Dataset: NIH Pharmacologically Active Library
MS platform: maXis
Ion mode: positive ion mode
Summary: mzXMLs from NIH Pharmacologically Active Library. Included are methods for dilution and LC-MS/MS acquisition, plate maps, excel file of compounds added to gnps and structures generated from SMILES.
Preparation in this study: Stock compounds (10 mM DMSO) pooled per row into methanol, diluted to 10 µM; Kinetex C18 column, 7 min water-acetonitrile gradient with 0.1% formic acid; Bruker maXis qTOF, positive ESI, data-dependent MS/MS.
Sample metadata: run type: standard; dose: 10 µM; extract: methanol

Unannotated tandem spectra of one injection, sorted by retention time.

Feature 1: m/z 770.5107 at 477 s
MZ RA
92.052 6
106.089 7
108.080 100
109.078 31
110.084 7
111.060 5
195.147 8
215.148 5
228.134 6
256.175 7
315.074 6
389.243 6
438.266 6
438.770 7
467.290 6
495.274 7
551.322 9
607.405 15
608.384 6
663.446 10
685.437 21
686.436 10
726.408 6
727.363 6
744.008 6
767.007 6
768.524 10
770.500 7

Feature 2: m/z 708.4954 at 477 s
MZ RA
216.206 32
264.172 25
383.143 34
439.203 97
440.212 33
489.297 25
495.258 100
496.261 36
497.320 36
550.632 26
551.325 52
552.193 26
552.341 29
607.393 87
608.402 48
623.405 28
647.423 26
648.432 24
663.464 36
664.451 34
665.320 33
687.480 34
690.410 31
705.327 24
705.401 24
705.486 30
706.503 31
706.945 27

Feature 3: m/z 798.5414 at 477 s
MZ RA
121.089 10
132.107 5
133.072 5
134.096 9
134.119 9
136.111 100
137.108 33
138.092 10
139.050 5
139.130 5
141.142 5
205.134 5
374.267 5
383.134 5
528.227 5
551.299 7
551.331 7
551.346 8
574.385 6
576.366 6
583.398 5
608.388 8
685.439 7
686.423 5
769.020 5
795.523 9
796.545 6
798.530 6

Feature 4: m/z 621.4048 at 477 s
MZ RA
96.045 43
127.037 40
135.112 48
180.106 43
207.886 62
215.131 59
249.035 45
256.124 56
268.922 48
271.156 51
275.183 51
289.188 60
329.324 48
350.164 40
372.229 51
399.148 59
400.136 44
417.212 43
421.455 40
513.095 50
516.807 45
543.203 44
569.254 41
577.308 56
601.399 43
618.459 41
619.104 41
619.398 100

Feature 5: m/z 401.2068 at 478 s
MZ RA
118.974 26
133.102 31
147.119 100
190.985 31
192.145 33
199.141 28
206.027 26
222.013 40
229.022 26
232.059 26
236.970 28
244.116 26
262.051 88
263.050 50
264.036 49
264.059 28
271.108 27
278.078 85
279.075 29
296.137 29
307.182 27
317.144 35
325.142 64
326.153 28
347.112 34
352.677 29
353.681 29
354.175 28

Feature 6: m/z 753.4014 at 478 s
MZ RA
94.066 35
95.070 7
219.091 7
305.256 7
385.240 7
419.198 7
423.259 7
441.221 9
471.158 11
495.258 9
631.433 8
656.336 8
685.438 100
686.439 30
687.444 10
691.424 11
691.906 11
692.408 11
693.349 13
695.351 13
696.343 9
709.378 49
709.898 8
710.376 33
711.380 62
712.382 31
721.389 8
750.996 8

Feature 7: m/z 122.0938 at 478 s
MZ RA
92.046 22
93.055 22
106.062 37
106.083 21
106.101 16
107.072 100
108.077 33
122.092 43

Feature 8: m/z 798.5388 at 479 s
MZ RA
61.000 7
86.884 6
106.064 6
119.154 6
121.107 6
134.070 5
134.097 9
136.018 6
136.057 5
136.112 100
137.109 29
138.097 5
224.828 5
290.140 5
350.160 6
384.147 6
439.185 9
468.295 6
495.263 6
496.272 6
552.346 9
607.392 11
686.444 6
719.992 6
764.512 6
765.514 5
795.540 8
796.535 10

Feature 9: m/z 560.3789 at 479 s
MZ RA
66.933 77
93.070 46
117.065 55
149.133 53
151.072 49
172.106 62
213.197 49
234.120 73
255.156 54
262.160 50
276.111 53
281.292 77
287.154 51
307.112 61
355.810 59
388.242 55
399.217 50
419.219 47
452.319 58
491.347 57
500.357 66
511.410 51
518.510 59
521.301 73
552.329 50
557.364 53
557.398 64
560.387 100

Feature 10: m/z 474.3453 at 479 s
MZ RA
70.957 26
97.023 24
108.087 26
148.133 29
149.131 27
173.034 23
186.966 23
206.965 22
231.793 20
249.066 100
250.082 38
251.053 19
252.053 20
266.188 22
268.936 19
270.174 20
286.301 29
305.129 38
306.133 22
307.110 25
309.121 26
320.253 23
361.193 65
362.194 33
362.235 44
380.221 20
429.287 35
471.364 22

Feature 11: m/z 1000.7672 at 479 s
MZ RA
157.140 12
256.263 12
301.142 12
331.231 13
332.311 16
336.262 12
337.118 14
338.105 18
338.340 39
339.350 12
340.194 12
341.268 18
342.273 21
439.206 27
440.204 20
495.264 70
495.317 20
496.267 65
527.710 14
551.325 65
552.331 18
607.386 100
608.391 24
663.454 40
664.458 45
665.466 12
685.437 18
686.400 18

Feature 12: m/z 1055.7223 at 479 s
MZ RA
149.023 4
393.296 51
394.300 14
685.433 100
686.439 56
687.440 14

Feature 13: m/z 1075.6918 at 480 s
MZ RA
301.142 4
413.265 30
414.267 11
685.436 100
686.436 36
687.439 10
688.434 4

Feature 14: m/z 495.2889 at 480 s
MZ RA
109.095 76
111.119 84
114.120 93
163.152 64
164.071 73
172.859 60
180.098 100
222.782 78
255.217 87
283.807 56
292.194 93
306.247 71
313.038 64
313.257 53
313.806 60
361.331 82
364.254 78
392.718 100
426.795 78
431.016 62
446.126 80
447.207 82
453.984 71
489.658 64
492.039 93
493.219 73
493.303 62
493.440 82

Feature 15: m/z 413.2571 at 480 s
MZ RA
93.068 33
93.915 49
133.104 34
137.132 49
149.143 49
165.120 44
171.004 48
171.113 36
172.122 36
187.099 34
189.014 29
189.163 46
191.177 31
201.157 54
218.198 62
227.128 35
237.988 37
268.159 27
273.146 29
301.151 100
302.134 38
312.180 46
342.187 33
353.291 36
398.350 26
410.365 46
411.305 40

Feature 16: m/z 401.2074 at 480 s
MZ RA
95.085 39
147.114 44
161.104 42
181.946 47
191.142 68
210.040 49
210.050 44
224.016 49
243.215 41
246.029 48
246.096 44
248.077 42
249.098 83
256.168 40
258.954 39
263.057 73
264.113 52
268.009 42
278.079 100
279.080 39
288.038 42
291.087 61
303.113 61
317.129 48
339.174 41
344.653 98
352.683 80
362.073 40

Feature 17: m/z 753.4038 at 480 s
MZ RA
94.062 22
95.066 11
153.060 11
260.169 13
317.076 11
337.000 14
358.420 11
383.406 11
416.236 11
425.218 13
554.201 11
608.248 15
685.431 100
686.435 34
687.464 22
691.405 18
691.898 17
692.402 11
693.347 14
693.913 18
694.361 11
695.348 25
706.360 13
709.379 97
710.386 69
711.380 85
712.397 44
751.485 14

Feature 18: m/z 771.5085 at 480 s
MZ RA
55.950 11
108.081 100
108.874 7
109.079 46
110.081 13
114.094 8
115.079 7
149.019 9
328.097 7
383.129 8
439.198 26
456.230 7
494.201 9
551.048 9
551.334 17
552.316 8
607.390 8
608.418 9
661.295 9
663.459 13
685.437 22
686.545 7
711.360 8
725.765 11
727.362 17
748.488 8
768.335 10
771.497 8

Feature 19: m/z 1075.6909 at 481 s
MZ RA
301.138 4
413.265 35
414.267 12
685.434 100
686.437 46
687.439 9

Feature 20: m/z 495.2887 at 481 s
MZ RA
137.122 24
189.160 18
201.806 22
243.208 23
246.813 19
249.066 16
269.020 16
270.213 18
273.251 24
308.805 18
314.004 21
334.815 24
367.028 16
376.322 17
376.963 16
381.113 15
389.254 15
395.163 19
407.403 16
419.401 24
420.254 19
448.921 26
460.081 26
487.295 16
492.529 27
493.209 19
493.321 24
495.296 100

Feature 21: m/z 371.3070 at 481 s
MZ RA
91.109 5
91.981 45
101.059 59
111.045 100
127.039 52
129.057 77
146.124 43
161.888 7
203.064 33
211.129 31
268.279 5
302.199 36
317.221 31
368.334 22
368.422 38

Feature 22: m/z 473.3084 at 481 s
MZ RA
121.095 18
149.126 27
155.023 19
159.124 19
174.038 29
176.148 18
185.130 24
191.136 19
191.177 23
196.063 29
210.127 19
215.177 20
249.066 46
250.072 22
282.176 21
305.128 100
307.101 26
307.809 25
332.201 18
352.801 32
360.201 21
361.186 26
362.186 34
363.199 38
397.302 19
429.284 23
455.753 23
471.049 24

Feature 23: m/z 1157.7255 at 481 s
MZ RA
125.101 13
226.939 12
261.918 12
280.167 14
332.245 11
361.187 13
363.878 11
375.238 13
381.129 12
431.325 12
458.153 11
471.101 13
493.338 12
495.298 100
496.295 52
497.302 16
497.362 21
497.392 15
498.159 13
499.396 18
501.408 13
552.323 12
556.457 11
664.448 13
685.293 17
685.432 88
686.433 39
688.451 17

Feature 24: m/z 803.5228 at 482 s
MZ RA
97.066 24
126.085 20
136.115 48
137.106 100
138.103 24
139.082 22
140.121 24
144.080 33
227.197 20
241.164 20
301.147 20
380.236 21
404.964 22
413.260 52
414.253 21
431.272 22
461.427 22
552.321 22
564.396 24
570.370 21
584.175 21
608.235 22
662.327 24
664.309 31
664.344 36
665.693 24
765.386 24
783.387 23

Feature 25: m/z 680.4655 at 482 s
MZ RA
307.109 6
308.115 3
327.076 15
328.087 4
383.139 35
384.143 9
385.150 4
439.202 79
440.205 18
441.205 3
495.265 100
496.268 38
497.268 9
551.326 66
552.326 27
553.339 4
607.389 57
607.489 4
608.393 19
609.399 5
663.455 19
664.459 6
680.466 5

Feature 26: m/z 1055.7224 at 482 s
MZ RA
149.023 8
149.045 4
167.034 3
265.967 3
391.278 21
392.286 18
393.297 27
394.300 10
395.160 3
395.233 5
396.167 4
397.289 5
495.255 4
663.455 6
684.891 3
685.433 100
686.435 43
687.443 14

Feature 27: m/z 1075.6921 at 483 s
MZ RA
148.909 8
291.218 7
301.142 9
350.182 8
410.317 7
411.338 23
412.337 10
412.378 12
413.265 39
413.327 8
414.265 16
414.418 8
415.302 16
415.404 13
416.005 8
417.311 10
417.325 8
418.339 12
457.412 7
551.327 10
552.338 11
594.710 7
626.474 8
670.138 7
684.721 7
685.433 100
686.441 58
687.444 13

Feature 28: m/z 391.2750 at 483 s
MZ RA
122.026 15
123.831 7
147.116 19
149.023 100
149.135 4
150.032 23
151.028 16
167.021 15
174.874 10
182.118 18
184.116 15
191.139 6
213.103 15
269.232 16
278.089 13
287.029 12
294.044 10
389.254 9
389.280 19

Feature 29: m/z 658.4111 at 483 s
MZ RA
251.045 5
274.147 3
292.153 3
307.115 4
327.075 28
383.141 45
439.201 70
495.264 100
547.327 3
551.326 45
607.390 15

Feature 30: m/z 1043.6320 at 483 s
MZ RA
377.259 8
380.296 7
381.286 8
382.306 6
383.270 8
385.295 7
495.267 8
591.352 7
607.236 10
647.423 39
648.280 11
648.421 15
662.447 14
665.299 9
691.411 95
691.914 100
692.416 54
692.916 62
693.400 22
693.919 14
700.414 11
700.920 10
701.905 6
704.355 7
720.376 13
721.386 8
722.377 16
752.344 11

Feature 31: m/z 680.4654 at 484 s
MZ RA
147.115 6
251.050 4
307.110 4
327.076 19
363.173 5
383.141 38
384.141 9
385.149 3
439.203 63
440.205 22
441.218 6
495.185 3
495.264 100
496.268 33
497.264 9
551.327 60
552.329 29
553.325 6
607.390 46
608.393 26
609.395 8
663.449 19
664.455 8
665.461 4
680.461 4

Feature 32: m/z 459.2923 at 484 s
MZ RA
91.054 3
95.049 8
115.055 3
129.109 3
147.117 5
148.119 5
159.022 8
209.850 3
215.091 5
222.856 3
235.052 81
236.056 23
237.215 4
273.100 4
291.113 100
292.117 28
347.176 78
348.180 18
404.236 4
457.345 7

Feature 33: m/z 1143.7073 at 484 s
MZ RA
481.284 26
482.286 7
685.434 100
686.438 51
687.442 12

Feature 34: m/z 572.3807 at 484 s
MZ RA
113.910 22
114.094 22
119.050 25
132.091 31
144.161 22
168.070 23
175.108 37
176.114 28
202.118 57
203.106 24
220.136 68
235.058 24
236.189 30
248.129 100
249.140 22
267.166 22
314.113 30
317.172 29
373.178 23
374.225 30
400.244 57
401.264 23
459.300 28
460.086 23
460.267 72
461.272 32
512.372 75
513.371 45

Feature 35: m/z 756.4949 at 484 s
MZ RA
44.998 16
94.065 100
95.069 20
171.136 16
369.998 18
387.215 19
439.239 17
496.250 25
535.290 31
535.327 19
590.853 17
592.225 17
647.395 20
647.430 26
667.295 17
685.432 85
686.442 86
687.446 17
691.395 26
692.392 34
692.407 17
692.898 41
711.390 20
712.386 65
713.414 16
721.509 17
722.368 22
752.469 17

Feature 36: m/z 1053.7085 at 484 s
MZ RA
149.022 12
167.029 12
189.177 14
300.155 15
366.747 17
387.348 13
388.289 16
388.673 13
390.256 14
391.229 14
391.405 13
392.170 14
393.293 23
393.365 12
394.226 12
394.364 13
412.356 18
464.168 13
481.293 12
551.328 23
595.490 12
607.383 12
663.465 13
685.436 100
686.436 49
687.424 31
712.274 13
727.472 14

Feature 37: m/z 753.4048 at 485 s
MZ RA
94.064 19
210.133 10
231.151 9
552.319 10
591.344 12
594.238 11
607.385 18
608.252 14
631.449 10
647.400 20
649.299 10
650.430 11
653.322 12
685.432 100
686.446 44
687.439 18
691.423 11
691.924 10
693.344 26
693.918 12
694.347 10
695.350 16
709.383 38
710.381 68
711.379 74
712.389 21
713.378 18
751.489 10

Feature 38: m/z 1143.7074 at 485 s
MZ RA
481.282 21
482.285 7
685.435 100
686.438 39
687.440 9

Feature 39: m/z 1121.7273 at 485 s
MZ RA
347.174 5
383.136 5
403.244 5
439.202 23
440.205 7
495.265 100
496.268 31
497.272 8
551.326 83
552.329 31
553.337 7
607.389 84
608.393 36
609.398 8
663.452 75
664.454 39
665.457 11

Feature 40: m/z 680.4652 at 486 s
MZ RA
68.033 4
147.109 4
251.042 7
307.111 5
327.077 19
348.950 4
383.140 44
384.139 11
385.139 3
439.202 84
440.206 29
441.209 9
477.260 3
495.263 100
496.268 38
497.275 11
551.325 81
552.329 28
553.328 4
607.389 49
608.397 22
609.392 9
663.450 20
664.451 8
677.468 3
680.456 5

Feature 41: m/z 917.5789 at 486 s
MZ RA
126.859 4
141.163 4
191.963 6
203.862 4
229.139 4
235.052 12
236.057 6
252.176 4
253.168 5
255.184 5
256.182 7
256.207 17
257.126 6
257.179 4
257.203 6
291.113 50
292.114 10
347.175 100
348.179 28
349.184 6
403.239 57
404.235 15
459.304 29
460.297 16
461.293 6
461.371 5
565.979 6
677.974 7

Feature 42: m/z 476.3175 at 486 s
MZ RA
95.053 9
97.052 8
104.053 6
117.073 8
119.065 8
122.046 9
133.099 7
147.116 14
148.123 7
156.918 7
213.144 7
228.179 7
235.051 61
236.056 16
237.056 8
291.114 85
292.128 14
327.967 7
347.005 7
347.176 100
348.177 35
365.185 8
365.943 8
403.247 8
405.247 8
444.139 7
461.765 6
473.358 11

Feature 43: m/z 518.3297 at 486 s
MZ RA
51.923 3
86.960 3
95.051 5
143.023 4
149.133 3
162.121 6
166.096 3
182.153 3
185.128 4
235.003 3
235.051 45
236.055 9
236.868 4
280.717 3
291.114 41
292.118 10
347.177 64
348.179 13
350.189 3
403.235 11
404.245 6
411.721 3
459.302 4
474.264 3
481.280 100
482.292 4
499.287 4
515.348 4

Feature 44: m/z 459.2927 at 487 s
MZ RA
95.049 8
105.070 6
123.977 3
137.069 3
141.011 10
142.844 4
147.114 13
159.020 6
172.111 3
199.034 3
235.051 100
235.978 3
236.054 13
237.071 3
258.265 3
267.908 3
275.837 3
278.129 3
291.113 88
292.118 19
317.310 3
347.176 46
348.179 14
403.242 6

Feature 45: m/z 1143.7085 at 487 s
MZ RA
481.282 24
482.283 7
486.355 5
685.432 100
686.438 40
687.441 14

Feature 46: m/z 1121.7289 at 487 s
MZ RA
157.112 7
259.163 8
340.763 7
400.729 7
439.197 29
455.333 7
457.409 13
459.346 7
459.380 17
460.374 9
461.377 13
463.388 8
471.317 8
495.266 100
495.332 8
496.264 33
497.273 9
551.324 75
552.328 28
553.334 7
607.387 66
608.388 37
609.386 7
663.154 7
663.452 84
664.454 47
664.523 9
665.465 22

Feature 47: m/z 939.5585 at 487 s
MZ RA
207.814 17
273.162 43
274.175 46
275.131 27
275.163 17
276.131 17
276.163 17
276.198 18
277.178 41
278.150 25
280.211 20
282.183 20
409.269 17
439.207 21
481.282 100
481.347 19
482.278 22
483.285 24
590.848 21
647.412 27
648.431 27
666.289 19
685.432 39
691.913 54
722.348 19
786.571 21
843.562 21
919.572 18

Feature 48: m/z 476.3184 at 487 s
MZ RA
59.058 23
107.089 25
113.013 22
132.084 41
147.116 32
148.121 44
154.813 21
199.129 35
217.182 29
235.054 21
236.051 29
240.975 25
291.114 74
292.121 23
297.213 29
327.174 25
329.176 20
331.197 20
347.181 100
348.179 56
349.184 27
403.232 25
406.881 18
418.354 20
429.270 29
437.337 25
451.201 21
473.345 39

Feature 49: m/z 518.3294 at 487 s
MZ RA
82.977 30
122.103 21
124.119 27
147.115 21
159.024 19
211.040 22
235.049 47
235.134 28
236.051 19
252.980 29
268.286 22
286.186 21
291.113 71
292.112 56
314.236 24
347.178 93
348.187 29
348.214 20
376.164 23
383.160 19
397.370 20
403.233 35
404.238 24
447.257 22
481.282 100
515.411 20
516.381 29
516.474 25

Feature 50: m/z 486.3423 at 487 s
MZ RA
121.065 35
123.044 34
161.137 50
185.041 32
186.036 36
196.169 41
199.807 30
203.166 41
215.177 32
220.054 39
235.229 34
251.222 31
265.059 51
278.182 34
291.099 37
292.187 32
318.140 48
321.126 86
323.276 31
326.286 50
342.326 39
373.166 35
374.234 100
375.243 35
377.178 61
433.246 33
436.850 32
484.459 31

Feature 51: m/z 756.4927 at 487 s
MZ RA
94.065 100
95.066 13
97.078 15
101.057 13
322.089 12
387.791 12
420.092 15
423.143 12
439.191 13
479.234 13
496.269 13
524.327 12
528.007 15
584.209 13
607.399 28
647.427 23
651.270 12
685.435 89
686.430 79
687.427 29
692.412 14
692.908 20
692.948 14
693.047 13
693.933 14
694.919 13
735.956 12
754.478 14
